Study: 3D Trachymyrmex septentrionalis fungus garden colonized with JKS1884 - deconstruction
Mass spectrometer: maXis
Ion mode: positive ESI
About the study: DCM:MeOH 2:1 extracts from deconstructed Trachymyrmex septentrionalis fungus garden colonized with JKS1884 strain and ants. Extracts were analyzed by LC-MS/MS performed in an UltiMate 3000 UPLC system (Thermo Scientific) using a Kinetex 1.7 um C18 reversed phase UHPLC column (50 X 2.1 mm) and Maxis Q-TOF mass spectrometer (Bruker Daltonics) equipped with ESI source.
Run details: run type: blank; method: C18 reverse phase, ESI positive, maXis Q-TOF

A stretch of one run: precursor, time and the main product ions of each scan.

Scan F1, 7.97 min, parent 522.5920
133.103   9, 135.001   6, 259.168   8, 270.318   7, 296.334   8, 352.354   6, 354.336   6, 373.797   7, 431.113   7, 520.538   6, 520.595   10, 522.595   100

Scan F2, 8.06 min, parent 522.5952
136.024   4, 153.023   4, 184.892   5, 194.194   3, 209.127   4, 239.240   5, 256.289   4, 261.872   4, 267.271   6, 268.298   5, 270.314   6, 297.310   3, 342.221   3, 350.668   3, 367.820   4, 389.255   4, 391.119   3, 460.253   3, 476.320   4, 506.560   5, 520.639   4, 522.594   100

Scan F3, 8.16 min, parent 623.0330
287.946   4, 289.942   7, 291.933   4, 331.952   12, 333.950   5, 351.960   10, 353.956   8, 373.963   4, 393.969   19, 395.967   6, 413.977   12, 415.975   15, 416.954   4, 455.985   20, 457.982   6, 475.996   22, 477.991   40, 478.983   5, 540.009   100, 541.018   13, 558.020   35, 620.712   9

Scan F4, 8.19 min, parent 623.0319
269.939   5, 287.948   5, 289.944   8, 291.939   5, 329.958   7, 331.955   14, 333.950   5, 351.958   12, 353.954   5, 373.966   5, 393.972   22, 413.977   15, 415.970   17, 455.989   20, 475.991   23, 477.988   38, 478.987   5, 540.007   99, 541.008   13, 558.018   32, 620.709   12, 623.033   100

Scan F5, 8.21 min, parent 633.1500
167.059   2, 223.064   7, 224.067   3, 225.051   4, 226.057   2, 227.044   3, 285.008   3, 286.009   3, 287.008   5, 299.059   6, 300.063   4, 301.059   7, 302.059   2, 355.069   5, 356.069   6, 357.068   10, 358.069   3, 359.026   2, 360.029   2, 361.027   3, 373.099   2, 633.149   100

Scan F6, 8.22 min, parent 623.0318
245.936   4, 289.943   6, 290.925   5, 331.954   13, 333.953   4, 351.962   9, 353.956   5, 373.965   5, 393.972   20, 413.977   15, 415.974   14, 416.963   4, 455.986   18, 457.983   6, 475.993   22, 477.989   39, 478.983   6, 540.007   100, 541.010   11, 558.017   32, 620.709   13, 623.033   97

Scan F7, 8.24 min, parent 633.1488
153.092   3, 223.065   5, 224.061   3, 225.045   9, 226.041   4, 285.012   3, 286.014   4, 287.010   5, 299.058   6, 300.062   3, 301.057   5, 302.058   3, 303.014   3, 326.386   3, 329.250   3, 355.067   9, 356.068   5, 357.076   4, 358.065   3, 359.026   4, 361.036   3, 633.152   100

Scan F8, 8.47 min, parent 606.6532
95.082   4, 109.107   2, 128.046   2, 187.153   3, 191.135   3, 193.162   3, 267.272   7, 285.331   3, 296.330   6, 298.325   3, 323.329   6, 326.377   5, 338.376   3, 340.393   3, 352.392   5, 353.399   3, 377.185   3, 437.241   2, 590.666   4, 591.667   2, 604.673   2, 606.654   100

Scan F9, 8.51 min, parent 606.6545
107.093   3, 133.081   2, 137.130   3, 182.118   2, 190.130   2, 199.071   2, 267.268   5, 282.335   2, 284.326   5, 296.329   8, 298.341   3, 306.325   2, 323.320   4, 326.377   2, 328.365   3, 340.388   4, 341.391   4, 352.387   5, 590.656   4, 604.632   7, 604.684   8, 606.656   100

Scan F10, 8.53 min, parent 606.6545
181.077   3, 187.083   3, 189.095   3, 221.116   3, 238.154   3, 267.268   14, 282.318   3, 296.297   3, 296.327   9, 297.335   4, 313.281   3, 323.333   4, 324.338   5, 340.397   8, 352.393   9, 354.379   3, 354.422   3, 590.668   6, 591.670   4, 604.640   6, 604.682   8, 606.660   100

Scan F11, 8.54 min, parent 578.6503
119.086   3, 123.116   3, 167.067   3, 179.152   3, 195.097   3, 221.230   3, 229.084   3, 239.245   5, 254.272   2, 254.302   3, 267.272   5, 270.315   4, 282.282   3, 283.275   3, 300.319   3, 323.332   4, 324.363   5, 326.384   9, 352.400   4, 380.424   3, 576.634   12, 578.656   100

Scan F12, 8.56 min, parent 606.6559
111.113   2, 182.189   2, 205.022   2, 262.233   2, 267.266   6, 268.243   2, 268.300   3, 276.171   3, 283.322   2, 296.329   8, 296.361   2, 301.328   2, 323.333   9, 324.331   4, 328.358   2, 352.393   11, 356.392   2, 437.193   3, 590.627   3, 590.676   2, 604.641   3, 606.652   100

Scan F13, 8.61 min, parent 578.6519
157.098   6, 163.107   5, 239.240   12, 267.270   8, 268.303   10, 270.312   9, 271.322   7, 282.275   4, 295.295   5, 296.332   10, 300.326   8, 324.361   9, 326.372   6, 327.388   4, 352.389   5, 381.299   4, 392.425   3, 409.256   5, 533.462   4, 562.623   5, 576.644   15, 578.655   100

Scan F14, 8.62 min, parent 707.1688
167.056   3, 184.074   29, 185.077   4, 223.065   7, 224.065   3, 225.045   4, 285.010   3, 287.003   2, 299.063   7, 300.060   2, 301.062   6, 355.069   6, 356.071   5, 357.071   6, 358.067   3, 359.028   3, 360.027   5, 361.027   5, 371.103   3, 429.092   3, 431.077   2, 707.170   100

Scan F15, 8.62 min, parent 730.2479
149.130   6, 173.126   5, 183.143   6, 184.073   100, 223.065   9, 224.054   7, 240.099   6, 285.007   6, 297.082   6, 299.058   9, 300.068   5, 306.273   9, 355.069   25, 359.024   22, 371.101   10, 446.137   6, 575.519   6, 577.518   6, 589.497   7, 589.549   34, 590.551   10, 591.497   6

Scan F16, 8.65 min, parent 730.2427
149.046   8, 167.056   13, 184.074   100, 223.059   19, 225.043   8, 226.044   9, 285.004   10, 285.044   8, 297.078   8, 299.059   21, 300.063   7, 355.066   34, 356.065   9, 357.061   8, 359.031   38, 360.037   7, 361.022   6, 373.100   15, 429.081   11, 430.086   10, 589.546   30, 590.554   13

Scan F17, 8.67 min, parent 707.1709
125.001   5, 167.054   5, 184.073   62, 185.079   13, 223.061   8, 225.043   7, 226.046   4, 227.044   6, 285.012   5, 286.008   4, 287.005   6, 299.061   9, 300.058   8, 301.062   10, 302.055   5, 355.073   8, 356.073   13, 357.065   16, 358.073   5, 359.024   5, 373.090   5, 707.169   100

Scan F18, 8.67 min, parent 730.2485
121.102   4, 153.130   5, 175.107   5, 183.139   5, 184.074   100, 223.064   7, 239.091   6, 244.218   8, 245.224   5, 246.189   5, 299.053   9, 306.284   14, 338.322   5, 355.063   5, 359.034   5, 534.979   8, 584.430   5, 589.550   18, 590.544   12, 686.445   5, 727.436   5, 727.482   5

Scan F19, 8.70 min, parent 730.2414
149.099   5, 149.122   5, 167.050   5, 184.073   100, 254.049   6, 293.206   4, 306.283   6, 337.232   5, 355.072   5, 385.308   5, 475.304   7, 520.364   5, 536.616   5, 575.504   13, 589.463   5, 589.559   43, 590.567   17, 591.506   6, 591.565   20, 686.437   4, 709.509   5, 728.461   5

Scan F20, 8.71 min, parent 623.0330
287.949   5, 289.942   7, 331.953   15, 349.964   5, 351.958   11, 353.957   6, 373.962   5, 393.972   22, 395.969   5, 413.976   16, 415.972   13, 455.986   20, 457.978   7, 475.992   25, 477.989   37, 478.986   7, 540.005   100, 541.008   10, 558.017   36, 559.022   5, 620.707   27, 623.031   96

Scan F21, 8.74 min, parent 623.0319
287.948   5, 289.943   9, 290.931   5, 291.939   5, 329.955   5, 331.955   11, 333.948   5, 351.960   7, 353.957   6, 393.969   21, 413.978   18, 415.972   16, 455.990   19, 457.981   5, 475.994   24, 477.988   44, 540.006   100, 541.008   11, 558.018   35, 559.019   6, 620.704   25, 623.033   88

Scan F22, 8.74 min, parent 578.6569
112.118   3, 123.113   5, 137.059   3, 173.142   3, 225.054   4, 239.243   4, 267.267   8, 268.309   4, 270.312   10, 271.319   3, 284.329   4, 293.105   3, 295.301   4, 296.332   9, 300.325   14, 310.346   3, 324.366   5, 327.378   5, 562.625   6, 576.423   3, 576.635   11, 578.657   100

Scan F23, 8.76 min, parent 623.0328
289.944   6, 290.931   5, 291.939   4, 331.955   13, 351.962   9, 353.956   5, 373.965   6, 393.972   23, 395.969   4, 413.976   18, 415.974   11, 455.989   16, 457.987   6, 475.997   23, 477.992   34, 478.983   4, 540.007   100, 541.009   11, 558.021   34, 559.020   4, 620.708   27, 623.036   95

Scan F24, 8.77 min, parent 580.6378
168.057   4, 181.091   3, 254.291   4, 268.302   4, 270.319   4, 284.334   4, 295.306   6, 296.341   14, 297.331   5, 300.328   19, 301.330   6, 314.299   4, 324.364   15, 340.399   3, 352.393   4, 353.200   4, 366.992   3, 376.206   4, 562.646   4, 577.644   5, 578.654   100, 580.636   36

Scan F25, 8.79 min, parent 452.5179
123.051   2, 200.238   4, 226.016   2, 245.123   2, 282.311   5, 284.335   3, 300.325   62, 301.333   6, 367.227   2, 395.843   1, 452.520   100

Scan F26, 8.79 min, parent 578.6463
113.130   4, 124.085   7, 149.045   4, 179.172   4, 264.134   4, 264.271   4, 267.266   8, 268.265   4, 268.297   6, 270.314   16, 282.332   5, 295.309   13, 296.330   17, 300.325   14, 301.328   9, 319.127   4, 326.383   8, 327.375   6, 352.392   8, 562.638   5, 576.653   12, 578.651   100

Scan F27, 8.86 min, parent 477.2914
147.116   14, 177.010   2, 253.041   100, 254.048   17, 271.054   7, 309.103   55, 310.103   13, 327.110   3, 356.390   2, 365.165   20, 366.170   11, 384.180   2

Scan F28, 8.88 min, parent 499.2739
130.123   5, 155.020   8, 177.123   6, 182.091   6, 185.889   5, 217.049   9, 279.203   6, 284.816   6, 300.313   7, 435.111   6, 448.221   5, 496.560   7, 497.295   11, 497.550   6, 499.274   100

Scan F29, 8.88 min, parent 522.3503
107.969   23, 158.960   19, 195.143   16, 201.084   19, 239.244   18, 267.265   27, 268.307   43, 270.316   56, 271.201   19, 271.315   47, 272.290   30, 282.312   25, 284.335   37, 285.311   20, 296.331   85, 309.104   15, 323.325   20, 328.348   32, 367.191   17, 403.807   19, 495.834   24, 520.577   100

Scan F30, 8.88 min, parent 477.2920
147.116   14, 149.126   10, 157.027   8, 167.066   13, 242.838   7, 253.042   100, 254.041   7, 271.062   12, 307.117   7, 309.104   49, 310.113   8, 327.109   6, 356.381   6, 365.165   21, 474.346   6

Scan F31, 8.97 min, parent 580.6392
149.138   4, 183.144   3, 184.206   4, 185.057   3, 197.194   4, 253.253   3, 282.282   6, 282.313   3, 283.276   5, 284.328   8, 296.329   11, 300.268   4, 300.323   27, 301.325   7, 308.293   3, 324.364   4, 326.386   4, 352.392   4, 577.651   5, 578.461   4, 578.649   100, 580.632   31

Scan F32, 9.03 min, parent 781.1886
167.057   5, 184.074   21, 207.997   3, 223.064   6, 225.044   4, 285.009   5, 286.011   3, 287.008   4, 299.062   13, 300.065   7, 301.059   6, 355.070   13, 356.072   11, 357.068   10, 358.066   5, 359.029   6, 360.033   4, 361.026   6, 372.102   4, 373.091   3, 431.087   3, 781.189   100

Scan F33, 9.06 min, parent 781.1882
146.987   8, 167.054   5, 184.073   100, 185.079   5, 207.997   18, 223.052   4, 285.007   6, 286.016   5, 287.008   3, 299.061   14, 300.063   5, 355.071   9, 356.068   8, 357.064   11, 358.064   4, 359.026   4, 360.027   6, 361.033   9, 371.099   6, 373.088   4, 430.101   5, 781.185   75

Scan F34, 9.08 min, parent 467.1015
156.168   1, 169.054   1, 186.193   1, 212.092   1, 225.052   1, 227.048   1, 252.140   1, 282.312   2, 314.343   2, 344.008   1, 357.385   1, 361.022   3, 409.460   1, 465.230   2, 465.269   1, 465.514   1, 467.107   100

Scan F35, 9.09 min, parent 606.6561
123.120   3, 267.266   15, 270.321   3, 284.335   8, 296.330   12, 297.348   3, 298.352   4, 300.333   3, 323.330   14, 324.335   4, 326.379   3, 328.357   3, 338.370   3, 340.392   4, 352.384   15, 437.195   3, 587.626   3, 590.663   3, 591.631   4, 591.668   3, 604.661   7, 606.657   100

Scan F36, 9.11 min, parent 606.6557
114.128   3, 177.128   4, 221.227   4, 267.268   8, 282.314   8, 284.328   6, 290.991   3, 296.330   23, 323.327   13, 324.356   5, 326.373   5, 328.359   5, 341.411   5, 352.390   11, 353.393   7, 354.373   3, 437.206   3, 439.198   4, 588.612   3, 590.663   9, 604.667   11, 606.655   100

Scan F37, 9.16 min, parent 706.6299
115.090   4, 142.026   4, 153.130   3, 164.147   4, 176.041   4, 184.076   16, 186.231   3, 282.283   4, 300.322   9, 301.058   4, 303.330   3, 335.271   3, 345.005   4, 355.064   7, 357.064   6, 365.095   3, 381.198   3, 495.264   9, 563.501   5, 608.387   7, 663.445   3, 706.628   100

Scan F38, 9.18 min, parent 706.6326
142.949   2, 145.095   3, 173.116   2, 184.074   17, 185.069   2, 191.190   2, 215.142   2, 225.113   2, 242.151   2, 301.338   4, 310.350   2, 355.082   3, 439.197   3, 457.388   2, 495.207   2, 495.271   5, 551.334   8, 609.476   2, 613.572   3, 645.349   2, 703.572   3, 706.628   100

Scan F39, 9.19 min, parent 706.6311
95.091   3, 147.086   2, 151.147   2, 184.078   17, 265.255   2, 287.000   2, 300.295   2, 335.139   2, 368.384   2, 374.090   2, 377.170   2, 421.235   2, 441.234   2, 474.409   2, 551.331   5, 552.342   2, 605.569   2, 607.384   5, 608.404   2, 613.564   3, 703.434   3, 706.634   100

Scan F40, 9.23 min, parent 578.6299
99.083   12, 109.101   15, 157.158   13, 191.038   15, 239.233   14, 251.176   17, 267.259   18, 268.290   17, 270.319   47, 271.289   17, 295.299   14, 296.333   51, 297.338   17, 300.323   100, 309.320   13, 324.359   23, 326.374   27, 328.339   13, 340.393   17, 341.301   15, 576.587   15, 576.653   56

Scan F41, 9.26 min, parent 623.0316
287.946   7, 289.942   10, 300.329   6, 329.961   6, 331.952   14, 351.957   6, 373.963   6, 391.976   5, 393.969   26, 395.966   5, 411.985   5, 413.975   14, 415.971   16, 455.985   18, 457.985   6, 475.994   23, 477.988   48, 540.006   100, 541.005   13, 558.016   35, 620.705   57, 623.030   92

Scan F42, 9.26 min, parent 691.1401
223.068   7, 224.054   6, 225.053   5, 226.041   9, 265.240   4, 279.155   4, 285.015   7, 299.070   6, 300.059   4, 301.062   4, 356.069   10, 357.022   4, 361.026   6, 375.085   4, 389.157   4, 430.094   4, 431.092   4, 519.284   4, 577.521   5, 670.663   4, 689.494   15, 691.137   100

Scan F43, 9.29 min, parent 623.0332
289.942   6, 291.937   6, 300.325   6, 309.951   5, 329.959   6, 331.953   15, 351.963   8, 353.953   4, 393.967   23, 395.972   4, 413.974   13, 415.971   13, 455.985   19, 457.984   7, 475.993   20, 477.988   39, 478.989   4, 540.004   100, 541.006   16, 558.015   37, 620.704   51, 623.028   100

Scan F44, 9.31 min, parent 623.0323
287.946   6, 289.942   7, 300.329   4, 311.945   4, 329.959   5, 331.956   10, 351.964   8, 353.958   7, 373.962   6, 393.968   22, 395.964   7, 413.978   16, 415.971   13, 455.990   20, 457.985   7, 475.991   22, 477.988   41, 540.005   100, 541.008   13, 558.015   33, 620.705   54, 623.033   97

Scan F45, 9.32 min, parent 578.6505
95.085   4, 112.118   4, 141.138   5, 159.114   4, 163.096   4, 165.160   4, 268.297   11, 270.316   11, 271.995   4, 282.314   5, 300.324   49, 315.956   4, 323.334   7, 324.369   10, 326.344   4, 326.392   8, 343.973   4, 354.384   4, 426.430   5, 562.623   5, 576.648   17, 578.655   100

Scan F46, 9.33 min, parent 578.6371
161.132   8, 239.239   17, 240.237   10, 256.302   11, 267.272   8, 270.308   11, 272.979   7, 282.277   7, 282.301   9, 295.298   15, 296.333   14, 300.325   100, 301.333   12, 324.370   14, 326.342   7, 326.380   16, 338.375   11, 340.394   12, 351.045   7, 558.509   7, 559.485   8, 576.646   48

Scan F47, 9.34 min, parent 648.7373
191.076   3, 236.251   3, 281.138   2, 324.319   2, 340.393   5, 342.408   2, 520.359   3, 581.021   2, 592.673   3, 645.528   4, 646.674   4, 646.723   11, 648.733   100

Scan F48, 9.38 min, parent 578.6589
119.087   9, 135.118   10, 188.161   9, 207.211   10, 256.295   8, 267.273   25, 268.297   20, 270.306   13, 282.312   14, 283.273   10, 296.321   11, 300.323   100, 301.323   24, 320.210   8, 324.368   16, 325.385   12, 326.377   16, 326.977   9, 328.362   12, 332.200   9, 562.621   9, 576.647   37

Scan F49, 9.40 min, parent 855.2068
167.056   3, 223.064   6, 225.045   3, 285.010   5, 287.006   3, 299.061   9, 300.060   4, 301.060   4, 355.069   16, 356.070   12, 357.068   12, 358.067   3, 359.027   9, 360.026   5, 361.026   4, 371.099   4, 372.100   3, 373.093   6, 429.090   3, 430.089   3, 431.087   3, 855.206   100

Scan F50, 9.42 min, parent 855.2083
167.057   3, 223.065   5, 225.045   3, 285.011   5, 286.013   3, 287.007   3, 299.063   9, 300.063   5, 301.061   4, 355.069   14, 356.071   11, 357.070   13, 358.066   3, 359.029   6, 360.032   4, 361.027   5, 371.105   3, 372.103   3, 373.095   2, 429.093   3, 430.088   4, 855.211   100

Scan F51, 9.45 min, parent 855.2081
223.064   9, 225.044   5, 226.045   8, 283.018   12, 285.008   6, 299.056   14, 301.055   12, 303.024   5, 355.071   30, 356.070   12, 357.025   5, 357.065   14, 359.021   14, 360.024   7, 362.039   6, 371.103   6, 372.101   5, 373.081   7, 374.094   5, 375.084   6, 430.098   7, 855.212   100

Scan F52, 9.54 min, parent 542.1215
149.052   1, 169.055   1, 227.038   1, 228.043   1, 299.061   2, 300.065   3, 300.317   2, 301.057   4, 301.323   1, 302.062   2, 302.329   1, 311.292   1, 345.970   1, 346.975   1, 538.623   6, 539.617   6, 542.121   100

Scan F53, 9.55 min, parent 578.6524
167.055   11, 223.056   4, 268.292   5, 270.312   10, 281.048   5, 282.317   7, 284.334   4, 295.295   10, 296.337   9, 299.063   27, 300.064   10, 300.328   44, 301.063   13, 301.320   8, 324.365   10, 326.379   7, 344.939   5, 344.968   5, 352.390   8, 575.419   4, 576.643   16, 578.655   100

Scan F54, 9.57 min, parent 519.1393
109.102   9, 147.067   10, 167.057   78, 168.063   10, 169.059   10, 225.044   30, 239.091   24, 239.238   12, 270.315   20, 281.053   22, 283.026   24, 299.062   100, 300.056   32, 301.059   29, 326.373   10, 326.966   15, 343.009   20, 344.979   22, 345.950   11, 415.046   10, 517.293   12, 517.375   16

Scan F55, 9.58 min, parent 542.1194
227.016   9, 228.045   10, 256.264   13, 261.117   9, 283.262   22, 284.278   14, 284.324   10, 285.039   12, 299.056   10, 300.063   24, 300.326   52, 301.264   11, 301.328   45, 302.065   25, 302.331   13, 312.293   14, 350.345   11, 358.379   12, 499.275   11, 538.616   100, 539.633   80, 540.380   10

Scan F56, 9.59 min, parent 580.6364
140.975   3, 242.246   3, 267.265   3, 270.318   5, 282.281   4, 282.313   14, 284.337   5, 285.326   4, 300.327   54, 301.329   12, 314.197   3, 323.331   4, 323.350   4, 324.362   5, 327.383   3, 352.396   7, 354.437   3, 441.224   3, 442.247   3, 563.623   3, 578.655   100, 580.641   66

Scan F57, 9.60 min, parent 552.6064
109.082   5, 109.105   4, 235.131   5, 257.228   4, 267.269   23, 268.274   4, 272.290   14, 282.313   4, 284.331   9, 296.329   64, 297.299   4, 297.333   19, 298.308   7, 300.320   18, 315.337   3, 356.392   25, 357.385   9, 358.393   4, 508.534   7, 534.582   7, 550.621   100, 552.604   93

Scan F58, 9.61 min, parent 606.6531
100.110   3, 167.061   3, 176.051   3, 267.271   12, 284.329   5, 288.228   3, 296.297   3, 296.335   4, 297.339   3, 323.332   23, 325.287   2, 328.361   8, 338.373   6, 340.388   2, 352.391   6, 354.381   3, 382.332   2, 559.499   2, 590.659   12, 603.560   3, 604.678   8, 606.658   100

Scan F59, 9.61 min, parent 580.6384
267.261   4, 268.295   9, 269.306   5, 270.312   5, 282.277   7, 282.318   4, 284.323   5, 295.299   4, 296.326   11, 299.351   4, 300.327   84, 301.323   15, 312.372   4, 323.334   4, 324.365   8, 325.364   4, 468.502   4, 562.624   7, 563.642   5, 577.641   8, 578.647   100, 580.641   60

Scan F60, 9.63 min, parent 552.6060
123.110   4, 231.076   3, 267.269   17, 268.273   5, 282.321   9, 285.007   3, 296.289   12, 296.330   47, 297.339   13, 299.310   6, 300.322   7, 311.268   3, 338.376   4, 352.386   4, 356.383   17, 357.385   4, 508.548   9, 509.549   5, 534.591   5, 549.618   5, 550.617   100, 552.604   88

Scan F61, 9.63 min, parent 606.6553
125.131   4, 267.268   3, 268.281   3, 282.311   6, 283.267   3, 284.331   7, 285.300   2, 296.333   4, 319.216   2, 323.301   3, 323.328   8, 324.341   3, 326.380   4, 340.391   4, 352.393   10, 352.427   2, 367.202   3, 369.237   2, 590.005   2, 590.663   5, 604.656   6, 606.651   100

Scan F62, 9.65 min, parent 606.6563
109.090   3, 149.118   3, 204.993   3, 267.270   14, 270.300   5, 284.319   3, 296.325   10, 300.319   5, 314.303   3, 323.329   16, 324.326   5, 328.355   9, 341.392   3, 352.395   5, 353.410   4, 357.283   3, 588.650   4, 590.669   6, 604.423   5, 604.640   4, 604.683   4, 606.657   100

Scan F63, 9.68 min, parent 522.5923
109.101   2, 200.238   2, 214.253   3, 239.238   3, 243.253   2, 254.230   2, 268.296   5, 271.324   2, 272.299   3, 282.313   5, 284.326   8, 296.332   7, 297.330   2, 326.334   2, 328.358   8, 336.347   2, 353.350   2, 363.178   2, 506.560   3, 519.252   2, 520.575   5, 522.595   100
